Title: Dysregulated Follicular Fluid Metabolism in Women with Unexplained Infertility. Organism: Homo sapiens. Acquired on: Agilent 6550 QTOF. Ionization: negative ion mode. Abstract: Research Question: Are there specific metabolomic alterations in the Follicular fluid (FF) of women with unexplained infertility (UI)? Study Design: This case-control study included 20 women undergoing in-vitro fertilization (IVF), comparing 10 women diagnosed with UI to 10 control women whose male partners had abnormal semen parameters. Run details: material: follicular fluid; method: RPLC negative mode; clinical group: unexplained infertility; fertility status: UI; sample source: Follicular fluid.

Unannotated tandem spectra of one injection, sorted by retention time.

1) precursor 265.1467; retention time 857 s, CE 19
Large [over 30%]: 265.1477
Medium [5 to 30%]: 107.0467; 121.0283; 147.0061; 178.9868; 180.9891; 200.9951; 206.9894; 216.9859; 244.9856

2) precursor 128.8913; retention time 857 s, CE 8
Large [over 30%]: 128.8902
Medium [5 to 30%]: 128.9873

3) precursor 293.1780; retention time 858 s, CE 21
Large [over 30%]: 293.1767
Medium [5 to 30%]: 130.9945; 228.9933; 230.9906; 234.9846; 252.9871; 254.9894; 256.9829; 272.9972; 276.9854

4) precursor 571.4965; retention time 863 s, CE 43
Large [over 30%]: 116.9946; 136.9869; 216.9920; 253.0086; 264.9770; 280.9846; 316.9827; 362.9812; 369.9876; 400.9977

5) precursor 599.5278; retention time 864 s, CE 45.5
Large [over 30%]: 146.8650; 177.0907; 322.9857; 334.9713; 354.9799; 376.9827; 378.9822; 388.9838; 390.9815; 399.0003

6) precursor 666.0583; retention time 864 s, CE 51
Large [over 30%]: 184.0396; 666.0593
Medium [5 to 30%]: 179.0051; 221.0588; 222.0656; 248.0491; 358.9914; 451.0167; 620.0592; 621.0674

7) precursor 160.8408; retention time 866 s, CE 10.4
Large [over 30%]: 160.8412
Medium [5 to 30%]: 142.9849; 143.0139
Small [up to 5%]: 119.0142

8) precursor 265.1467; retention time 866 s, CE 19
Large [over 30%]: 265.1472
Medium [5 to 30%]: 121.0265; 147.0076; 154.9769; 178.9932; 179.0353; 216.9919; 228.9893; 244.9869; 246.9858

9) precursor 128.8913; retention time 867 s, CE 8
Large [over 30%]: 128.8918
Medium [5 to 30%]: 103.0002
Small [up to 5%]: 123.9152

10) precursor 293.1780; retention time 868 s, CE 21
Large [over 30%]: 293.1768
Medium [5 to 30%]: 136.0900; 193.1574; 197.0020; 226.9965; 230.9830; 254.9893; 256.9792; 266.9825; 274.9969

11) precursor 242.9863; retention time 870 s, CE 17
Large [over 30%]: 119.0104; 129.8922; 176.9945; 178.9929; 180.9887; 204.9884; 205.0087; 216.9868; 222.9802; 242.9865

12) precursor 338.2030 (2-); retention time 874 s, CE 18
Large [over 30%]: 183.0106; 236.9956; 298.9905; 318.9794; 340.2020; 340.9858; 341.1936
Medium [5 to 30%]: 278.9860; 290.9848; 320.9828
